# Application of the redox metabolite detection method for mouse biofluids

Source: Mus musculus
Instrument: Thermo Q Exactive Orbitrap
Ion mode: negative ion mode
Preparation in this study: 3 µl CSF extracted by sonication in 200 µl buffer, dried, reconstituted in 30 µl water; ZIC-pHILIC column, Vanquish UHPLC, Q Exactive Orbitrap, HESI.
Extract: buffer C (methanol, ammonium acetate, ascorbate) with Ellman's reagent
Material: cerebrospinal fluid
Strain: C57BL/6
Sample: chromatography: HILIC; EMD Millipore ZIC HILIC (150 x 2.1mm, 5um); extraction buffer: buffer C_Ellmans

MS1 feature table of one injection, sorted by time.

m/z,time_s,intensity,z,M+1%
92.556,116,9.7e4,-,-
171.989,116,7.7e4,-,-
341.064,116,6.7e4,-,-
486.945,116,6.5e4,-,-
248.583,116,6.3e4,-,-
378.991,117,4.8e5,-,-
320.996,117,4.5e5,-,-
423.032,117,3.8e5,-,-
364.963,117,1.2e5,-,-
307.001,117,1.1e5,-,-
274.003,118,4.8e5,-,-
350.987,118,2.4e5,-,-
251.015,118,1.9e5,-,-
503.978,118,1.8e5,-,-
284.270,118,1.4e5,-,-
185.970,118,1.3e5,-,-
167.006,118,1.1e5,-,-
336.000,118,9.4e4,-,-
121.000,118,9.1e4,-,-
406.020,118,7.3e4,-,-
242.222,118,7.0e4,-,-
388.064,118,6.1e4,-,-
363.051,118,5.8e4,-,-
91.250,118,5.7e4,-,-
313.166,118,5.0e4,-,-
282.254,119,2.8e5,-,-
239.061,119,1.8e5,-,-
639.905,119,1.1e5,1,27
277.006,119,8.4e4,-,-
456.977,119,8.7e5,1,23
91.023,119,8.6e5,-,-
349.980,119,5.1e5,-,-
393.025,119,2.9e5,-,-
416.951,119,2.9e5,1,15
293.178,119,2.4e5,-,-
290.993,119,2.3e5,-,-
332.978,119,2.0e5,1,16
269.250,119,1.9e5,-,-
229.995,119,1.6e5,-,-
492.967,119,1.6e5,-,-
251.485,119,1.6e5,-,-
193.009,119,1.5e5,-,-
471.981,119,1.4e5,-,-
110.992,119,1.2e5,-,-
551.960,119,1.2e5,-,-
205.161,119,1.2e5,-,-
323.000,119,1.1e5,-,-
122.992,119,1.1e5,-,-
619.982,119,8.8e4,-,-
252.483,119,7.3e4,-,-
515.994,119,7.1e4,-,-
336.003,119,6.3e4,-,-
505.974,119,5.9e4,-,-
353.204,119,5.6e4,-,-
154.004,121,9.4e4,-,-
98.025,121,5.8e4,-,-
379.969,121,5.1e4,-,-
76.971,122,2.7e5,-,-
379.029,122,1.5e5,-,-
365.012,122,1.2e5,-,-
409.006,122,1.1e5,-,-
376.975,125,7.2e4,-,-
230.998,125,4.9e4,-,-
394.968,125,1.9e5,-,-
161.010,125,5.9e4,-,-
422.975,125,5.0e4,-,-
135.972,127,1.0e6,-,-
354.964,127,1.1e5,1,21
185.156,127,9.3e4,-,-
188.940,127,8.8e4,-,-
165.042,128,6.2e5,1,5
172.959,128,1.2e5,-,-
212.012,128,9.2e4,-,-
166.041,128,5.2e4,-,-
149.010,130,6.6e4,-,-
198.955,130,5.9e4,-,-
162.961,130,5.0e4,-,-
143.109,131,9.5e5,1,8
250.146,131,5.2e4,-,-
344.029,132,5.3e4,-,-
438.993,133,1.4e5,-,-
378.025,133,9.8e4,-,-
206.951,133,6.4e4,-,-
122.968,134,9.7e4,-,-
214.019,134,8.3e4,-,-
140.979,134,7.5e4,-,-
272.064,134,7.2e4,-,-
260.494,134,6.1e4,-,-
170.986,134,5.8e4,-,-
204.914,134,5.5e4,-,-
184.021,134,5.3e4,-,-
242.177,135,3.3e5,1,16
346.052,135,1.5e5,1,22
302.062,135,8.4e4,1,20
226.182,135,6.4e4,-,-
138.020,136,3.1e5,-,-
197.997,136,2.4e5,-,-
393.983,136,1.6e5,-,-
96.978,136,1.2e5,-,-
199.995,136,8.7e4,-,-
258.009,136,6.6e4,-,-
258.922,136,5.6e4,-,-
298.915,136,5.5e4,-,-
517.992,136,5.4e4,-,-
182.010,137,1.5e5,-,-
394.968,137,1.1e5,-,-
228.933,137,8.7e4,-,-
185.988,137,6.7e4,-,-
261.947,137,5.4e4,-,-
289.933,137,5.3e4,-,-
129.093,139,3.1e5,-,-
295.900,139,1.4e5,-,-
307.961,140,1.5e5,-,-
222.988,140,1.5e5,-,-
200.175,140,8.1e4,-,-
291.922,140,7.9e4,-,-
289.924,140,7.7e4,-,-
203.923,140,5.8e4,-,-
228.161,140,5.2e4,-,-
632.977,141,1.3e5,-,-
76.971,142,3.0e5,-,-
547.955,142,1.7e5,-,-
171.104,142,1.6e5,-,-
117.020,142,1.4e5,-,-
205.921,142,1.0e5,-,-
312.056,142,7.9e4,1,21
170.029,142,5.4e4,-,-
161.036,143,5.1e5,-,-
170.996,143,3.3e5,-,-
129.056,143,2.0e5,-,-
207.014,143,1.3e5,-,-
424.979,143,7.5e4,1,25
305.979,143,6.4e4,-,-
369.955,144,1.7e5,1,20
413.956,145,7.0e5,1,15
311.171,145,5.5e5,-,-
253.219,145,4.6e5,-,-
122.003,145,3.6e5,-,-
336.998,145,2.5e5,-,-
178.982,145,2.4e5,-,-
179.000,145,2.4e5,-,-
148.989,145,2.2e5,-,-
179.005,145,1.8e5,-,-
149.000,145,1.7e5,-,-
525.967,145,1.4e5,1,28
148.987,145,1.3e5,-,-
149.995,145,1.3e5,-,-
334.003,145,1.2e5,-,-
302.993,145,1.2e5,-,-
213.975,145,1.1e5,-,-
149.004,145,1.0e5,-,-
222.973,145,8.8e4,-,-
214.961,145,8.5e4,-,-
689.989,145,8.0e4,1,40
195.013,145,6.1e4,-,-
220.027,145,5.7e4,-,-
633.979,145,5.7e4,-,-
127.077,145,5.3e4,-,-
445.950,145,5.3e4,-,-
228.015,145,5.3e4,-,-
335.011,145,5.1e4,-,-
305.013,146,1.6e5,-,-
398.008,146,1.5e5,1,18
546.152,146,5.7e4,-,-
138.021,146,1.0e6,-,-
115.077,146,9.9e5,-,-
424.995,146,8.6e5,1,17
150.991,146,8.2e5,-,-
141.984,146,7.8e5,1,7
235.494,146,6.9e5,2,22
471.996,146,5.2e5,1,23
428.006,146,4.5e5,1,22
129.057,146,4.3e5,-,-
126.997,146,4.2e5,-,-
176.037,146,3.8e5,-,-
213.499,146,3.5e5,-,-
197.014,146,3.2e5,-,-
394.997,146,2.9e5,1,20
480.979,146,2.6e5,1,22
244.499,146,2.5e5,2,20
110.992,146,2.3e5,-,-
114.987,146,2.3e5,-,-
178.011,146,2.1e5,-,-
309.104,146,2.1e5,1,14
537.967,146,1.8e5,1,18
87.046,146,1.8e5,-,-
222.504,146,1.8e5,2,17
122.026,146,1.6e5,-,-
220.495,146,1.6e5,-,-
162.016,146,1.5e5,-,-
128.994,146,1.4e5,-,-
112.986,146,1.4e5,-,-
199.011,146,1.3e5,-,-
301.976,146,1.3e5,-,-
133.013,146,1.3e5,-,-
704.005,146,1.2e5,-,-
156.984,146,1.2e5,-,-
154.965,146,1.2e5,-,-
120.005,146,1.0e5,-,-
337.015,146,9.9e4,-,-
423.969,146,9.7e4,-,-
198.500,146,9.7e4,-,-
397.001,146,9.5e4,-,-
254.015,146,9.5e4,-,-
193.993,146,8.9e4,-,-
154.088,146,7.8e4,-,-
78.012,146,7.5e4,-,-
429.924,146,6.8e4,-,-
306.008,146,6.8e4,-,-
135.046,146,6.4e4,-,-
199.001,146,6.2e4,-,-
367.001,146,5.8e4,-,-
191.006,146,5.5e4,-,-
196.012,146,5.5e4,-,-
239.970,146,5.4e4,-,-
183.104,146,5.2e4,-,-
518.057,147,3.2e5,1,26
149.037,148,1.1e6,1,7
165.069,148,8.7e5,-,-
237.054,148,8.0e5,1,12
490.887,148,4.4e5,1,18
461.046,148,3.7e5,1,13
107.063,148,3.3e5,-,-
195.005,148,3.2e5,-,-
151.053,148,1.5e5,-,-
326.190,148,1.4e5,-,-
138.987,148,1.4e5,-,-
259.036,148,1.4e5,-,-
167.048,148,1.3e5,-,-
483.028,148,1.1e5,1,24
136.055,148,1.1e5,-,-
229.025,148,8.3e4,-,-
86.000,148,6.9e4,-,-
228.953,148,6.5e4,-,-
411.043,148,5.7e4,-,-
109.042,148,5.6e4,-,-
646.992,149,2.4e5,-,-
394.969,149,2.0e5,-,-
298.946,149,1.7e5,-,-
547.968,149,7.2e4,1,28
662.988,149,2.9e5,1,38
297.049,149,1.6e5,-,-
93.035,149,1.5e5,-,-
134.048,151,5.1e4,-,-
91.023,152,9.1e5,-,-
220.020,152,1.2e5,-,-
647.995,152,9.6e4,-,-
153.993,152,6.8e4,-,-
123.903,152,5.5e4,-,-
257.984,152,5.2e4,-,-
161.991,154,7.0e5,-,-
165.020,154,2.2e5,-,-
383.990,154,2.0e5,-,-
426.959,154,1.2e5,-,-
184.984,155,2.3e5,1,18
607.972,155,2.2e5,1,23
403.968,155,2.0e5,-,-
339.990,155,7.4e4,-,-
146.026,155,6.8e4,-,-
236.050,155,5.6e4,-,-
233.156,157,1.4e5,-,-
116.960,157,6.3e4,-,-
183.996,158,8.9e5,1,8
337.995,158,8.8e5,1,13
764.982,158,7.2e5,-,-
179.000,158,6.2e5,-,-
179.004,158,4.6e5,-,-
149.000,158,4.2e5,-,-
179.993,158,4.2e5,-,-
183.992,158,4.0e5,-,-
149.002,158,3.3e5,-,-
306.022,158,2.7e5,1,20
179.006,158,2.1e5,-,-
627.961,158,1.9e5,1,23
766.978,158,1.8e5,1,32
410.964,158,1.8e5,1,14
222.976,158,1.6e5,-,-
183.985,158,1.5e5,-,-
178.983,158,1.5e5,-,-
222.993,158,1.3e5,-,-
223.982,158,1.2e5,-,-
171.014,158,1.1e5,-,-
96.978,158,1.0e5,-,-
222.996,158,9.8e4,-,-
185.004,158,9.8e4,-,-
170.993,158,8.3e4,-,-
786.962,158,7.6e4,-,-
222.973,158,6.5e4,-,-
172.144,158,5.6e4,-,-
443.960,158,5.1e4,-,-
447.009,158,5.0e4,-,-
91.023,160,1.1e6,-,-
178.989,160,9.1e5,-,-
135.972,160,8.0e5,-,-
223.987,160,7.6e5,-,-
518.965,160,1.3e5,1,17
298.946,160,6.6e4,-,-
150.999,160,6.1e4,-,-
155.109,160,5.5e4,-,-
350.013,161,1.1e5,-,-
261.940,161,5.1e5,-,-
151.041,161,2.2e5,-,-
383.991,161,1.8e5,-,-
574.006,161,7.4e4,1,37
134.048,161,5.2e4,-,-
561.974,163,1.5e5,-,-
177.032,163,9.0e4,-,-
224.988,163,9.0e4,-,-
121.999,163,5.5e4,-,-
215.957,164,6.5e4,-,-
101.061,166,2.2e5,-,-
139.995,166,1.4e5,-,-
148.988,166,1.0e5,-,-
516.987,166,7.0e4,-,-
574.002,166,4.9e4,-,-
220.020,167,1.8e5,-,-
92.022,167,7.3e4,-,-
141.093,167,6.4e4,-,-
500.924,167,5.3e4,1,30
508.949,167,5.1e4,-,-
261.938,169,1.0e6,1,8
227.202,169,6.2e5,-,-
126.012,169,5.0e5,-,-
195.004,169,4.7e5,-,-
337.983,169,4.5e5,1,14
171.989,169,3.8e5,-,-
122.996,169,3.8e5,-,-
339.202,169,3.6e5,-,-
384.965,169,3.3e5,1,17
171.006,169,3.1e5,-,-
293.178,169,1.8e5,1,20
128.009,169,1.7e5,-,-
218.986,169,1.0e5,-,-
407.004,169,9.5e4,1,32
175.026,169,9.4e4,-,-
470.951,169,8.2e4,1,24
149.992,169,8.1e4,-,-
222.995,169,7.9e4,-,-
173.019,169,6.3e4,-,-
298.945,169,6.0e4,-,-
93.019,169,5.5e4,-,-
533.995,170,1.0e5,1,34
161.990,170,9.5e5,-,-
194.012,170,7.2e5,-,-
136.995,170,5.6e5,-,-
179.989,170,2.9e5,-,-
83.014,170,1.8e5,-,-
310.004,170,1.5e5,-,-
148.024,170,1.4e5,-,-
199.962,170,1.3e5,-,-
306.966,170,1.2e5,-,-
130.018,170,6.9e4,-,-
116.015,170,5.1e4,-,-
468.956,171,9.4e5,1,19
115.041,172,2.8e5,-,-
714.932,172,1.3e5,1,38
244.947,172,1.2e5,-,-
307.962,172,9.7e4,-,-
445.928,172,8.2e4,-,-
168.993,172,5.9e4,-,-
484.930,172,5.2e4,-,-
324.951,172,5.1e4,-,-
110.025,173,9.2e4,-,-
149.002,175,1.7e5,-,-
213.187,175,8.8e4,-,-
121.030,176,4.2e5,-,-
241.219,176,4.0e5,-,-
442.935,176,3.3e5,1,20
121.984,176,1.5e5,-,-
143.072,176,1.0e5,-,-
222.972,176,8.5e4,-,-
122.968,176,5.6e4,-,-
149.995,178,1.7e5,-,-
262.976,178,1.5e5,-,-
284.958,178,1.2e5,-,-
84.010,178,1.2e5,-,-
222.992,178,9.0e4,-,-
121.004,178,7.9e4,-,-
149.992,178,7.8e4,-,-
287.971,178,6.1e4,-,-
144.031,179,1.5e5,-,-
105.020,179,1.0e5,-,-
98.025,179,6.0e4,-,-
107.992,181,3.8e5,-,-
110.992,181,3.7e5,-,-
449.973,181,1.5e5,1,13
165.994,181,1.3e5,-,-
105.937,181,8.2e4,-,-
163.063,181,7.4e4,-,-
149.004,181,7.1e4,-,-
179.010,181,6.8e4,-,-
116.935,181,5.1e4,-,-
94.007,181,5.1e4,-,-
256.238,182,3.6e5,-,-
130.932,182,2.5e5,-,-
368.968,182,1.5e5,-,-
114.937,182,1.1e5,-,-
151.994,182,1.0e5,-,-
123.903,182,9.6e4,-,-
184.992,182,6.6e4,-,-
